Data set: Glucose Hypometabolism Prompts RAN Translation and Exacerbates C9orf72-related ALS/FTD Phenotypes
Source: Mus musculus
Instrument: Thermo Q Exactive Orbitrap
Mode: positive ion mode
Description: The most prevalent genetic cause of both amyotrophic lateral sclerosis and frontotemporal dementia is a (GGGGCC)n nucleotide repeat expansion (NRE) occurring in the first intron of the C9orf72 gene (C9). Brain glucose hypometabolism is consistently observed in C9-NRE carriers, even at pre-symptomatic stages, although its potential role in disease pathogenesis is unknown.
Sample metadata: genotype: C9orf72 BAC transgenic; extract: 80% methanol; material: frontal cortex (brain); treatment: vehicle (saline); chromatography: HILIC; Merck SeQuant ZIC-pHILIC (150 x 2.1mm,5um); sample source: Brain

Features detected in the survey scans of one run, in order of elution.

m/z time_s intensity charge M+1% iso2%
478.834 764 2.9e4 - - -
208.127 764 1.5e4 - - -
304.905 764 1.5e4 - - -
240.924 765 7.6e4 - - -
278.909 765 2.2e4 - - -
160.133 765 1.8e4 - - -
348.139 765 1.7e4 - - -
188.115 767 7.7e4 - - -
380.856 767 5.2e4 - - -
185.128 767 4.0e4 - - -
375.222 767 1.7e4 - - -
273.036 768 2.5e5 1 9 -
219.004 768 1.3e5 - - -
308.074 768 7.2e4 - - -
290.062 768 4.2e4 - - -
178.086 768 2.2e4 - - -
322.105 768 1.6e4 - - -
360.882 768 1.6e4 - - -
237.015 769 8.1e4 - - -
313.028 769 7.9e4 - - -
316.078 769 7.2e4 - - -
291.046 769 5.5e4 - - -
212.104 769 3.1e4 - - -
149.080 769 1.7e4 - - -
274.091 769 1.6e4 - - -
538.161 769 1.4e4 - - -
147.112 771 3.5e4 - - -
321.057 771 3.3e4 - - -
235.912 771 3.1e4 - - -
343.039 771 2.3e4 - - -
209.138 771 2.2e4 - - -
255.025 771 1.4e4 - - -
150.077 771 1.4e4 - - -
303.046 772 8.3e4 - - -
140.034 772 2.5e4 - - -
152.106 772 1.4e4 - - -
179.127 773 4.3e4 - - -
304.078 773 2.2e4 - - -
179.081 773 1.7e4 - - -
133.060 773 1.6e4 - - -
165.139 773 1.5e4 - - -
199.131 775 1.7e4 - - -
176.070 775 1.6e4 - - -
357.248 776 5.3e4 - - -
418.841 776 2.3e4 - - -
564.796 776 1.6e4 - - -
195.122 777 2.0e5 - - -
262.906 777 5.6e4 - - -
449.075 777 3.6e4 - - -
183.076 777 2.2e4 - - -
143.106 777 1.7e4 - - -
256.174 777 1.6e4 - - -
194.153 778 2.9e4 - - -
173.078 778 2.8e4 - - -
211.107 778 1.9e4 - - -
151.050 778 1.6e4 - - -
87.055 778 1.5e4 - - -
233.914 780 3.5e4 - - -
152.047 780 2.8e4 - - -
200.164 780 2.2e4 - - -
182.138 780 1.9e4 - - -
235.117 780 1.8e4 - - -
332.184 780 1.5e4 - - -
178.122 780 1.4e4 - - -
300.890 781 3.5e4 - - -
119.081 781 2.5e4 - - -
305.079 781 1.9e4 - - -
173.070 781 1.6e4 - - -
98.071 781 1.5e4 - - -
190.097 782 3.4e4 - - -
273.047 782 2.8e4 - - -
234.133 782 2.1e4 - - -
202.143 782 1.8e4 - - -
309.164 784 1.4e5 - - -
257.098 784 2.9e4 - - -
158.922 784 2.8e4 - - -
191.081 784 2.2e4 - - -
308.104 784 2.2e4 - - -
251.069 784 1.6e4 - - -
209.091 784 1.6e4 - - -
275.977 784 1.5e4 - - -
171.137 784 1.4e4 - - -
212.148 785 5.9e4 - - -
168.076 785 2.2e4 - - -
106.045 785 1.9e4 - - -
373.320 786 2.0e4 - - -
193.143 788 6.1e4 - - -
189.166 788 3.9e4 - - -
147.055 788 3.3e4 - - -
146.117 788 1.8e4 - - -
209.128 788 1.7e4 - - -
506.004 789 3.5e4 - - -
405.160 789 2.9e4 - - -
210.169 789 2.8e4 - - -
208.132 789 2.8e4 - - -
199.107 789 2.6e4 - - -
408.027 789 2.5e4 - - -
462.040 789 2.1e4 - - -
464.023 789 1.9e4 - - -
157.060 789 1.6e4 - - -
